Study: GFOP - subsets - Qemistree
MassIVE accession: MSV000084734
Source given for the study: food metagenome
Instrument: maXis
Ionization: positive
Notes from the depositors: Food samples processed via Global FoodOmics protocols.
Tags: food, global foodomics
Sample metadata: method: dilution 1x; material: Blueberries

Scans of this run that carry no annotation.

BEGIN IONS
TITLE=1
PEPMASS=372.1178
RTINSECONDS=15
127.0365 12
132.0322 9
138.0326 14
143.0183 16
144.0316 12
145.0471 9
147.0376 27
153.0377 20
155.0171 20
156.0413 12
161.0280 13
162.0425 19
173.0281 23
174.0418 23
183.0481 62
184.0471 8
185.0276 20
192.0538 100
193.0536 13
203.0378 25
221.0493 10
263.0586 8
END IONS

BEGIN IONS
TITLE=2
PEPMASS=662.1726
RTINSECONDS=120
130.0477 3
145.0589 100
146.0618 7
194.0269 3
195.0087 12
199.0692 6
211.0689 15
236.0345 5
237.0209 2
264.0300 23
265.0337 4
274.1018 5
322.0342 3
339.0638 3
393.0734 6
428.1031 2
468.1061 5
531.1259 3
585.1378 11
586.1430 3
660.1710 22
662.1733 3
END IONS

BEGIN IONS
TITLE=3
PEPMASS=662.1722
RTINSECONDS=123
145.0589 100
146.0617 5
194.0255 3
195.0094 10
199.0690 8
207.0094 3
211.0695 13
236.0364 6
237.0203 2
264.0307 21
265.0329 3
274.1021 8
322.0369 2
339.0628 3
365.0808 2
393.0754 7
468.1061 5
531.1265 3
585.1387 11
586.1399 4
660.1702 21
662.1732 2
END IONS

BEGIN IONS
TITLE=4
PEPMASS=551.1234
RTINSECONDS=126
135.0418 5
145.0268 8
163.0374 100
164.0411 14
185.0097 2
187.0265 2
195.0839 6
213.0085 3
231.0163 3
237.0030 3
249.0262 5
255.0194 5
273.0237 6
351.0396 3
374.0820 3
377.0805 3
393.0480 6
405.0716 4
411.0585 14
412.0605 4
429.0688 17
430.0693 3
END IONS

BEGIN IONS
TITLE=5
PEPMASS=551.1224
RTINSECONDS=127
135.0432 6
145.0266 5
163.0367 100
164.0409 10
195.0898 3
231.0147 5
237.0066 2
249.0262 3
255.0152 5
273.0255 8
369.0489 3
374.0703 2
375.0370 3
377.0844 3
387.0562 2
393.0522 6
405.0656 3
411.0587 14
412.0626 3
423.0775 3
429.0678 12
430.0763 4
END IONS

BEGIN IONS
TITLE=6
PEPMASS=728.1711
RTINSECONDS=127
163.0370 27
164.0403 3
215.0509 2
355.1011 5
374.0753 4
377.0833 100
378.0867 12
585.1158 3
END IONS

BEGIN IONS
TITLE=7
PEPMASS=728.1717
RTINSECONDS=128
163.0374 27
164.0408 2
215.0511 2
355.1000 4
374.0752 3
377.0838 100
378.0872 11
END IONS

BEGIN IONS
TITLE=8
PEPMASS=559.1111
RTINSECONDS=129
135.0429 5
163.0367 100
164.0405 8
276.9747 6
377.0832 22
378.0912 5
391.0102 7
409.0235 17
END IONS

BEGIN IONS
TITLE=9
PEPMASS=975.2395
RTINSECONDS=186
317.0641 100
318.0670 19
319.0717 2
479.1185 69
480.1205 17
481.1221 3
END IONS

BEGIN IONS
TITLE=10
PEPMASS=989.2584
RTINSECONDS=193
317.0639 44
318.0687 10
331.0799 100
332.0836 21
333.0852 5
335.0748 7
479.1175 29
480.1199 5
493.1333 68
494.1386 18
495.1392 3
519.1151 6
END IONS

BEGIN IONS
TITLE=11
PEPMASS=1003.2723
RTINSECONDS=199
331.0800 100
332.0825 17
333.0852 3
493.1335 65
494.1375 17
495.1369 4
END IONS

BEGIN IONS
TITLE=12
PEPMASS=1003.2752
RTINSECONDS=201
331.0802 100
332.0834 19
333.0851 3
493.1332 68
494.1362 17
495.1409 3
END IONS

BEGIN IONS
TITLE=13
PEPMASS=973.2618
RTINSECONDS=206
331.0803 100
332.0828 18
333.0900 3
463.1224 22
464.1263 5
493.1345 41
494.1348 8
495.1394 2
END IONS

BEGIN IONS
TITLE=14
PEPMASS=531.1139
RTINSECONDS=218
331.0813 51
339.0338 4
384.0427 4
399.0690 100
400.0735 24
401.0763 5
END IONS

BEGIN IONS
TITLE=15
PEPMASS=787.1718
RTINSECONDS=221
269.0520 2
359.0566 4
387.0496 3
405.0560 5
406.0612 3
415.0463 6
433.0551 3
451.0617 4
579.1119 15
580.1166 5
607.1010 3
625.1191 100
626.1197 28
627.1263 7
787.1724 4
END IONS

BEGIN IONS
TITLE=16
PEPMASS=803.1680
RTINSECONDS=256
153.0163 28
154.0177 2
181.0109 3
269.0435 11
295.0217 100
296.0247 16
297.0285 4
403.0458 3
421.0608 3
431.0472 3
449.0497 24
450.0536 7
467.0633 5
468.0542 2
641.1143 4
END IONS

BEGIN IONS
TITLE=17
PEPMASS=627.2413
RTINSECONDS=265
147.0430 11
167.0682 5
205.0450 27
249.0714 8
416.1398 5
429.1373 4
443.1681 6
542.0117 6
623.0301 5
624.0344 67
625.0344 14
627.2411 100
END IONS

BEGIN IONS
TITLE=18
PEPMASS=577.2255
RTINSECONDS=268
137.0572 12
366.1266 42
367.1344 12
431.1578 4
577.2258 100
END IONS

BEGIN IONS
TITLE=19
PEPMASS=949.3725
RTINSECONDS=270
167.0692 4
211.0938 3
402.1437 3
471.2195 5
483.1698 2
575.2143 3
589.2242 4
787.3043 2
949.3682 100
END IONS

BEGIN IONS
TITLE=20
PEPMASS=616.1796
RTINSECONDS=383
455.9992 5
475.9858 5
540.0049 11
557.1606 36
558.0196 6
558.1670 12
591.3164 19
592.3335 5
616.1758 100
END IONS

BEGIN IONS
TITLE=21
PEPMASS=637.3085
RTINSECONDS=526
147.1127 6
189.1617 2
239.0421 4
295.1070 3
337.0248 25
338.0265 5
393.0883 29
394.0862 5
469.1203 6
525.1776 29
526.1833 8
581.2440 100
582.2466 33
583.2472 7
637.3078 39
END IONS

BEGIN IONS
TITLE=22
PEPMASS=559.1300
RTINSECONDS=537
225.0394 5
225.0623 6
285.0007 6
287.0051 10
301.0567 6
357.0664 14
559.1321 100
END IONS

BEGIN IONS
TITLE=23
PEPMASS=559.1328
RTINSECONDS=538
223.0614 10
225.0451 5
227.0394 6
357.0710 5
559.1318 100
END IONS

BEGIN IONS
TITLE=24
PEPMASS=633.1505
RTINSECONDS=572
223.0631 12
224.0650 5
225.0405 6
286.0074 9
287.0072 6
300.0594 8
301.0583 16
355.0706 9
356.0657 11
357.0686 15
358.0632 6
359.0291 5
633.1516 100
END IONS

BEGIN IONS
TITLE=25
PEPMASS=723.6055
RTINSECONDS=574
148.9953 1
597.4856 1
598.4846 1
599.4927 1
601.5234 1
603.5416 1
625.5176 1
723.6031 100
END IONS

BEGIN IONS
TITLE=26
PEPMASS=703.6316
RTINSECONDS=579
355.3002 5
384.3273 35
385.3274 9
401.3518 14
402.3583 4
575.5095 15
576.5078 8
603.5339 11
604.5361 6
665.5974 8
667.6198 4
703.6326 100
END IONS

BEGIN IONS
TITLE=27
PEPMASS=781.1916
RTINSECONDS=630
184.0714 100
223.0607 9
284.8059 5
285.0074 5
355.0641 8
357.0713 7
599.4974 7
781.1887 81
END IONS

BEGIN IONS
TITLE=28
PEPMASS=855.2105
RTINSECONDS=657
223.0618 6
225.0387 3
285.0095 3
287.0035 3
299.0592 10
300.0587 7
341.0222 3
355.0706 20
356.0687 17
357.0673 15
358.0719 3
359.0260 7
360.0318 3
361.0217 6
371.1000 7
372.1043 4
373.1000 7
429.0907 4
430.0909 7
431.0888 3
445.1183 3
855.2086 100
END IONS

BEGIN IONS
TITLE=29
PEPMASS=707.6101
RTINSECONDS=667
203.0532 8
705.4538 3
705.5954 11
707.6055 100
END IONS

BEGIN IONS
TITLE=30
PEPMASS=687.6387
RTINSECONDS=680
685.4368 19
685.6246 8
687.6401 100
END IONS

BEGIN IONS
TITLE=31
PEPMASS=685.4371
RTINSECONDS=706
215.9973 1
685.4370 100
END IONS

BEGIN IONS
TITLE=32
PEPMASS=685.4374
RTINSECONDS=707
685.4374 100
END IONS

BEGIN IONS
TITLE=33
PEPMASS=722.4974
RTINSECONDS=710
148.9958 5
495.2689 9
496.2712 3
551.3284 10
552.3318 4
607.3952 7
608.3986 3
663.4527 5
685.4370 100
686.4410 23
END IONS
